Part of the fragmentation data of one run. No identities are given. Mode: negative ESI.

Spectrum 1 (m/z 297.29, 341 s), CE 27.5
Peak         Mass         abundance
1            279.29       100
2            297.29       38
3            280.35       29
4            281.15       10
5            182.99       6
6            294.47       5
7            155.19       5
8            282.09       4
9            261.06       3
10           282.91       3

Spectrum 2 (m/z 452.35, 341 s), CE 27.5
Peak         Mass         abundance
1            255.22       100
2            256.18       9

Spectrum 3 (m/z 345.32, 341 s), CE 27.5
Peak         Mass         abundance
1            313.27       100
2            314.26       23
3            331.23       5

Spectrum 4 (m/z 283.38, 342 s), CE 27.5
Peak         Mass         abundance
1            265.21       100
2            283.25       76
3            173.78       27
4            264.29       27
5            266.36       22
6            239.05       14
7            199.09       14
8            83.01        14
9            253.22       12
10           227.16       12

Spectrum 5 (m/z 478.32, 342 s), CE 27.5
Peak         Mass         abundance
1            281.26       100

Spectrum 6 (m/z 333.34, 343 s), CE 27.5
Peak         Mass         abundance
1            314.26       100
2            315.30       20

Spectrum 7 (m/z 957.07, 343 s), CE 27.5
Peak         Mass         abundance
1            478.27       100
2            281.22       11

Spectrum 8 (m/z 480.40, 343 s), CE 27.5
Peak         Mass         abundance
1            282.19       100
2            281.24       33
3            283.23       11

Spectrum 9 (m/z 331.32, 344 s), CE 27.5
Peak         Mass         abundance
1            313.30       100
2            314.27       18
3            331.29       3

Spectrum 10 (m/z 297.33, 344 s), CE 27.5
Peak         Mass         abundance
1            279.29       100
2            297.33       58
3            280.41       19
4            278.16       12
5            253.61       9
6            183.01       7
7            171.14       7
8            228.24       5
9            185.25       4

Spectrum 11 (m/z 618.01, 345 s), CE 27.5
Peak         Mass         abundance
1            457.25       100
2            542.30       84
3            599.40       26
4            408.28       17
5            352.45       15
6            600.58       14
7            556.42       13
8            483.22       13
9            555.61       10
10           280.33       10

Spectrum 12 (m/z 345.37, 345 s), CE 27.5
Peak         Mass         abundance
1            313.28       100
2            314.31       16
3            331.23       3

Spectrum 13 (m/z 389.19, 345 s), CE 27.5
Peak         Mass         abundance
1            297.18       100
2            315.15       77
3            271.26       3

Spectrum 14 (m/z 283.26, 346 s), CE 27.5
Peak         Mass         abundance
1            265.16       100
2            174.10       80
3            199.14       38
4            187.06       30
5            135.02       17
6            266.23       17
7            189.11       16
8            82.95        14
9            263.24       10
10           159.09       10

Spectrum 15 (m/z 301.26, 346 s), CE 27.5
Peak         Mass         abundance
1            257.25       100
2            203.21       6
3            283.34       4

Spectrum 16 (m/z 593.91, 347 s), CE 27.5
Peak         Mass         abundance
1            433.32       100
2            532.18       10
3            531.11       8
4            459.29       7
5            575.40       7
6            549.36       6
7            518.46       6
8            461.39       6
9            520.41       5
10           560.36       5

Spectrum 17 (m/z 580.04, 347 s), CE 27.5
Peak         Mass         abundance
1            433.26       100
2            518.41       6
3            459.26       5

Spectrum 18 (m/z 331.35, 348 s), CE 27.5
Peak         Mass         abundance
1            313.21       100
2            314.29       22
3            331.22       5

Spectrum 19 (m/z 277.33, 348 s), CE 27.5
Peak         Mass         abundance
1            233.15       100
2            259.20       25
3            179.21       5
4            234.26       4
5            275.30       3

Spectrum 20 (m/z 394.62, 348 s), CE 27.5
Peak         Mass         abundance
1            338.18       100
2            351.33       52
3            376.37       42
4            375.19       40
5            365.37       34
6            377.38       27
7            353.25       25
8            366.24       24
9            380.35       22
10           350.53       18

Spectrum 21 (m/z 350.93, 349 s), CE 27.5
Peak         Mass         abundance
1            233.19       100
2            277.14       54
3            335.25       27
4            259.19       23
5            336.18       17
6            337.26       5

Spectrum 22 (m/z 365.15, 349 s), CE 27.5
Peak         Mass         abundance
1            273.16       100
2            291.18       45

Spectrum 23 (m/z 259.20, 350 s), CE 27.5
Peak         Mass         abundance
1            239.17       100
2            231.19       52
3            82.99        47
4            96.97        34
5            203.10       29
6            109.08       29
7            159.03       29
8            163.10       23
9            123.03       22
10           240.24       22

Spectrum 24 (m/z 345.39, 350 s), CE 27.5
Peak         Mass         abundance
1            313.30       100
2            314.30       14
3            331.23       3

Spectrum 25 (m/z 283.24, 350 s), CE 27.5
Peak         Mass         abundance
1            265.17       100
2            283.24       92
3            173.99       30
4            266.19       30
5            239.04       9
6            159.14       8
7            263.21       7
8            189.21       7
9            134.95       6
10           238.29       6

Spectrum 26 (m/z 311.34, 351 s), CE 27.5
Peak         Mass         abundance
1            293.28       100
2            182.98       52
3            311.22       28
4            183.97       13
5            294.20       12
6            266.17       5
7            267.00       4
8            196.99       4
9            247.18       4

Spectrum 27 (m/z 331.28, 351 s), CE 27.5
Peak         Mass         abundance
1            313.28       100
2            314.30       20
3            331.27       4

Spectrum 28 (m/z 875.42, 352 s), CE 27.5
Peak         Mass         abundance
1            741.66       100
2            742.68       58
3            743.75       22
4            728.62       18
5            714.57       5
6            825.65       4
7            813.60       3

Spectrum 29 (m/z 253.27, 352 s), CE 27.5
Peak         Mass         abundance
1            253.28       100
2            235.24       18
3            236.29       4
4            209.24       2
5            168.11       1
6            233.07       1
7            151.08       1
8            181.91       1
9            169.13       1
10           127.15       1

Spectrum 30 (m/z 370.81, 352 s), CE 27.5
Peak         Mass         abundance
1            353.29       100
2            354.28       85
3            369.15       63
4            352.37       61
5            355.16       45
6            312.35       41
7            313.31       41
8            326.24       39
9            253.19       39
10           327.25       37

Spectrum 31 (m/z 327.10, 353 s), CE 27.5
Peak         Mass         abundance
1            309.19       100
2            283.34       19
3            310.37       12
4            184.03       6
5            291.19       5
6            295.14       4
7            183.16       4
8            185.03       4
9            281.17       3

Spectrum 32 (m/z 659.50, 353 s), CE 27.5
Peak         Mass         abundance
1            404.55       100
2            630.78       97
3            628.72       52
4            627.52       51
5            379.55       33
6            365.29       30
7            378.52       23
8            641.84       22
9            420.34       21
10           263.27       20

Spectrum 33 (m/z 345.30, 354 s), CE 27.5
Peak         Mass         abundance
1            313.36       100
2            314.31       12
3            331.31       4

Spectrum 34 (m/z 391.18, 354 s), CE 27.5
Peak         Mass         abundance
1            299.24       100
2            317.21       64

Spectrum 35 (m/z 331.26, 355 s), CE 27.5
Peak         Mass         abundance
1            313.27       100
2            314.38       22
3            331.22       4

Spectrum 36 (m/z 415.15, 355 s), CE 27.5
Peak         Mass         abundance
1            323.23       100
2            341.17       98
3            297.23       11
4            371.17       8

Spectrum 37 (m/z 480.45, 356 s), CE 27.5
Peak         Mass         abundance
1            409.42       100
2            424.32       66
3            425.36       17
4            408.58       12
5            423.48       10
6            410.47       7
7            437.41       4
8            421.32       3

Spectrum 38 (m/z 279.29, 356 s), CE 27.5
Peak         Mass         abundance
1            261.21       100
2            262.18       16
3            279.33       5
4            259.13       4

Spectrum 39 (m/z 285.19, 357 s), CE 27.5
Peak         Mass         abundance
1            267.16       100
2            174.09       80
3            201.08       15
4            189.18       11
5            158.95       11
6            268.27       11
7            265.21       11
8            123.07       7
9            161.04       7
10           83.10        4

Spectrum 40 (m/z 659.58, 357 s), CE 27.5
Peak         Mass         abundance
1            404.56       100
2            365.25       82
3            630.59       75
4            628.75       74
5            627.58       47
6            379.37       33
7            378.60       29
8            263.29       20
9            642.74       19
10           612.72       18

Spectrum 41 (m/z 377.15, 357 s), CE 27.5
Peak         Mass         abundance
1            259.29       100
2            303.20       99
3            285.21       26

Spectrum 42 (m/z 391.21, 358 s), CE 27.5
Peak         Mass         abundance
1            299.15       100
2            317.18       43

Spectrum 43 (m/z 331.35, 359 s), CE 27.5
Peak         Mass         abundance
1            313.37       100
2            314.33       22
3            331.28       5

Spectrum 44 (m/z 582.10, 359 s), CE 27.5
Peak         Mass         abundance
1            435.22       100
2            461.25       5

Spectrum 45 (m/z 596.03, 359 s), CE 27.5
Peak         Mass         abundance
1            435.29       100
2            505.38       36
3            463.36       28
4            506.46       10
5            464.31       10
6            577.52       6
7            537.48       3

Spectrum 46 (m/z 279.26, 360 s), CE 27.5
Peak         Mass         abundance
1            261.18       100
2            262.28       20
3            259.31       5

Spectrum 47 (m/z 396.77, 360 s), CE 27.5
Peak         Mass         abundance
1            369.20       100
2            377.32       39
3            279.31       36
4            379.43       25
5            351.28       25
6            352.41       24
7            355.23       20
8            366.34       19
9            339.34       16
10           353.20       16

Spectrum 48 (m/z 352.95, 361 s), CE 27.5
Peak         Mass         abundance
1            336.30       100
2            337.38       60
3            279.19       39
4            324.18       30
5            347.33       28
6            309.19       25
7            335.25       22
8            235.21       22
9            325.42       17
10           320.19       16

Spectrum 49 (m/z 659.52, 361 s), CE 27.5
Peak         Mass         abundance
1            404.42       100
2            630.64       95
3            627.54       67
4            628.64       55
5            379.43       44
6            365.25       42
7            641.48       41
8            378.55       31
9            598.45       24
10           420.50       21

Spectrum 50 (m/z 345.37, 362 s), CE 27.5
Peak         Mass         abundance
1            313.29       100
2            314.29       21
3            331.30       5

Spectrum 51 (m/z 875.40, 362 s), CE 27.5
Peak         Mass         abundance
1            741.68       100
2            742.70       50
3            728.58       33
4            743.66       21
5            714.57       10
6            754.72       4
7            825.76       4

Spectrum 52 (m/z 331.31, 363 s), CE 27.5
Peak         Mass         abundance
1            313.25       100
2            314.26       19
3            331.27       4

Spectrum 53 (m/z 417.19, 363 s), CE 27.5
Peak         Mass         abundance
1            343.25       100
2            325.28       44

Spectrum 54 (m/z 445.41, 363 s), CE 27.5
Peak         Mass         abundance
1            313.22       100
2            415.35       34
3            314.29       21
4            427.38       13
5            416.34       10
6            191.04       10
7            295.21       5
8            428.44       5
9            331.28       3

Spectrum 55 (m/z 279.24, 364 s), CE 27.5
Peak         Mass         abundance
1            261.21       100
2            262.38       7
3            259.26       6
4            234.36       5

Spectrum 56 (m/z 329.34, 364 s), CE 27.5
Peak         Mass         abundance
1            285.22       100
2            311.23       25
3            286.20       9
4            231.18       7
5            312.29       7
6            251.15       3

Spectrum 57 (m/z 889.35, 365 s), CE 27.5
Peak         Mass         abundance
1            767.53       100
2            826.54       55
3            768.63       35
4            741.55       31
5            811.42       18
6            740.55       13
7            827.63       10
8            708.57       8
9            581.33       7
10           812.48       6

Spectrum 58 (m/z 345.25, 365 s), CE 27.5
Peak         Mass         abundance
1            313.30       100
2            314.25       22
3            331.30       5

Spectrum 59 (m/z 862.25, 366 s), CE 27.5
Peak         Mass         abundance
1            800.67       100
2            741.60       78
3            715.42       30
4            801.71       16
5            812.66       15
6            785.51       14
7            799.70       12
8            742.54       10
9            802.89       8
10           771.78       8

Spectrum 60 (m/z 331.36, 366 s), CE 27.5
Peak         Mass         abundance
1            313.40       100
2            314.31       12
3            331.30       3

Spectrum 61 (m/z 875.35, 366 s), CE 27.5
Peak         Mass         abundance
1            741.73       100
2            742.70       57
3            743.61       24
4            728.61       11

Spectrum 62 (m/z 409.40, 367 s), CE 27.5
Peak         Mass         abundance
1            335.25       100
2            336.25       23
3            391.22       16
4            349.29       5
5            352.36       5
6            392.47       4

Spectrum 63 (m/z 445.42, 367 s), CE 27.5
Peak         Mass         abundance
1            313.36       100
2            415.31       33
3            314.42       22
4            427.40       13
5            416.33       11
6            190.99       10
7            295.33       5
8            428.34       5
9            331.31       4

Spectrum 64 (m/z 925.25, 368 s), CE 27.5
Peak         Mass         abundance
1            837.20       100
2            663.24       36
3            838.17       23
4            487.20       10
5            903.76       8
6            664.19       7
7            494.37       4
8            864.14       4

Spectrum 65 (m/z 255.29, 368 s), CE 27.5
Peak         Mass         abundance
1            255.24       100
2            237.15       37
3            238.23       10
4            222.65       7
5            236.20       6
6            111.06       6
7            211.06       4
8            239.25       3
9            226.00       2
10           183.11       2

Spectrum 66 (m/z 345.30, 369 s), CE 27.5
Peak         Mass         abundance
1            313.30       100
2            314.26       22
3            331.30       5

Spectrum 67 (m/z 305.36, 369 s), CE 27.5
Peak         Mass         abundance
1            261.21       100
2            287.30       43
3            262.28       12
4            303.30       9
5            288.29       7
6            286.26       6
7            260.18       5
8            277.02       5
9            285.27       4
10           207.32       4

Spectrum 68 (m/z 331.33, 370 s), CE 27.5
Peak         Mass         abundance
1            313.21       100
2            314.23       19
3            331.28       4

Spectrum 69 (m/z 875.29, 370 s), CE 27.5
Peak         Mass         abundance
1            741.62       100
2            742.74       59
3            743.74       23
4            728.70       6

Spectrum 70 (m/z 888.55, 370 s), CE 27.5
Peak         Mass         abundance
1            767.63       100
2            826.64       50
3            741.57       24
4            740.61       23
5            825.80       22
6            811.32       17
7            768.65       13
8            828.66       11
9            766.55       10
10           708.47       9

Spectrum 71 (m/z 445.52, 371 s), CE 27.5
Peak         Mass         abundance
1            313.29       100
2            415.39       34
3            314.30       20
4            427.33       13
5            416.42       11
6            191.04       9
7            428.31       5
8            295.25       5
9            331.38       4

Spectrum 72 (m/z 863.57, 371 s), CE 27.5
Peak         Mass         abundance
1            741.55       100
2            800.62       50
3            742.51       37
4            715.51       25
5            785.52       15
6            801.67       12
7            716.62       9
8            540.24       6
9            701.69       6
10           823.68       5

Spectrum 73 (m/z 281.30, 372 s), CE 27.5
Peak         Mass         abundance
1            263.24       100
2            281.26       90
3            262.32       45
4            264.22       27
5            260.19       8
6            261.37       8
7            236.07       6
8            248.64       5
9            237.06       5
10           235.32       5

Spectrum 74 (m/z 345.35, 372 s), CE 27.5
Peak         Mass         abundance
1            313.41       100
2            314.32       13
3            331.30       3

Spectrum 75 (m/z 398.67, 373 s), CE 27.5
Peak         Mass         abundance
1            331.46       100
2            371.36       43
3            397.14       41
4            369.20       20
5            370.31       19
6            342.22       17
7            355.02       17
8            351.32       15
9            381.62       15
10           279.30       15

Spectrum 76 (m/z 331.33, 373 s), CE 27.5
Peak         Mass         abundance
1            313.26       100
2            314.37       23
3            331.27       5

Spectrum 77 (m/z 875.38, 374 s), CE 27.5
Peak         Mass         abundance
1            741.70       100
2            742.65       58
3            743.75       25
4            728.66       16
5            813.60       4

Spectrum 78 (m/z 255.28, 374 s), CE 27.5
Peak         Mass         abundance
1            255.28       100
2            237.22       13
3            211.25       4
4            238.23       2
5            236.56       2
6            212.23       2
7            121.10       2
8            227.19       1
9            226.15       1
10           150.04       1

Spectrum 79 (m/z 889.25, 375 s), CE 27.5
Peak         Mass         abundance
1            767.55       100
2            826.69       35
3            768.59       32
4            741.66       20
5            811.36       17
6            740.75       13
7            827.76       9
8            826.06       8
9            856.95       7
10           742.73       4

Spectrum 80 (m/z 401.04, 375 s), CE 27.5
Peak         Mass         abundance
1            400.82       100
2            294.93       70
3            295.94       4

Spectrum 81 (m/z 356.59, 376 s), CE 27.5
Peak         Mass         abundance
1            294.98       100
2            312.65       87
3            311.02       22
4            337.24       14
5            338.85       9
6            309.65       8
7            311.78       6
8            297.01       5
9            333.25       4

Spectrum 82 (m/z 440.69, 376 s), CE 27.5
Peak         Mass         abundance
1            400.93       100
2            378.81       14
3            334.94       9
4            378.03       8
5            401.94       7

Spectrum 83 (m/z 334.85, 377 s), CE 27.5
Peak         Mass         abundance
1            294.90       100
2            295.99       4

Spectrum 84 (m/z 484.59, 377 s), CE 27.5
Peak         Mass         abundance
1            440.87       100
2            400.97       10
3            378.98       6
4            462.83       5
5            458.83       4
6            416.97       4
7            467.10       4

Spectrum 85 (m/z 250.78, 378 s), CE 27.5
Peak         Mass         abundance
1            206.71       100
2            188.94       30
3            205.14       9
4            179.10       8
5            206.04       7
6            233.31       6
7            235.15       6
8            187.07       6
9            137.98       4
10           137.09       4

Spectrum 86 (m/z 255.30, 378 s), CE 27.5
Peak         Mass         abundance
1            255.27       100
2            237.01       45
3            210.98       28
4            238.07       6
5            191.82       6
6            226.26       5
7            224.08       5
8            211.67       4
9            240.16       4
10           113.11       4

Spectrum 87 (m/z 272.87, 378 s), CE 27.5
Peak         Mass         abundance
1            228.88       100

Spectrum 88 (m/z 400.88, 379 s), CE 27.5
Peak         Mass         abundance
1            400.92       100
2            294.86       97
3            377.86       9
4            295.87       4
5            387.02       3

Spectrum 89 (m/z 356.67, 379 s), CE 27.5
Peak         Mass         abundance
1            294.91       100
2            312.60       80
3            311.22       17
4            339.11       15
5            338.24       13
6            356.70       5
7            347.20       4
8            342.78       4
9            333.88       4
10           324.14       4

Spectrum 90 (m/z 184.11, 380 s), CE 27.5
Peak         Mass         abundance
1            138.86       100
2            165.00       57
3            141.12       32
4            88.97        30
5            109.01       29
6            140.06       21
7            167.08       19
8            101.04       18
9            97.04        11
10           123.03       11

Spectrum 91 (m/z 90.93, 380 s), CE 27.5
Peak         Mass         abundance
1            90.93        100
2            71.00        6
3            58.94        3
4            89.03        2

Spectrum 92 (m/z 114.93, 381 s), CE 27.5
Peak         Mass         abundance
1            114.97       100
2            71.03        6
3            96.99        2
4            87.01        1

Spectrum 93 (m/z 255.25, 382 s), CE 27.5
Peak         Mass         abundance
1            236.86       100
2            255.04       27
3            236.21       19
4            238.03       5
5            193.12       3

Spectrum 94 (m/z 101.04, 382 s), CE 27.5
Peak         Mass         abundance
1            100.89       100
2            56.95        10

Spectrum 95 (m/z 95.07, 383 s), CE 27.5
Peak         Mass         abundance
1            94.84        100
2            64.93        1
3            77.00        1

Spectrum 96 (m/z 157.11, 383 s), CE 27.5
Peak         Mass         abundance
1            157.06       100
2            112.98       9
3            139.04       8
4            129.06       2
5            111.08       2
6            137.98       1
7            127.11       1
8            98.87        1
9            95.12        1
10           73.09        1

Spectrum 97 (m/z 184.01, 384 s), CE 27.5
Peak         Mass         abundance
1            139.00       100
2            164.96       65
3            108.99       46
4            89.02        42
5            165.96       21
6            124.96       20
7            101.07       15
8            152.93       9
9            150.86       8
10           140.09       8

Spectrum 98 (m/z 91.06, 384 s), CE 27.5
Peak         Mass         abundance
1            91.01        100
2            70.98        8
3            58.92        5
4            88.93        4

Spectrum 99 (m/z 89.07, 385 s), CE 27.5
Peak         Mass         abundance
1            88.96        100
2            87.90        8

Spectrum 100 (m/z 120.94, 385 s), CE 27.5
Peak         Mass         abundance
1            120.96       100
2            76.95        1
3            101.09       1

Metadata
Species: Rattus norvegicus
Instrument: Thermo Q Exactive Orbitrap
Preparation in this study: Brain hemisphere flash frozen in liquid nitrogen; reversed phase ACE Excel 2 C18-PFP column (100 x 2.1 mm, 2 um); Thermo Q Exactive Orbitrap, positive and negative modes.
Method: negative mode, reversed phase C18-PFP
Material: brain tissue
Sample: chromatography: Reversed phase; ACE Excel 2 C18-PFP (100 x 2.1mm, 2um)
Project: Cocaine administration and withdrawal
Repository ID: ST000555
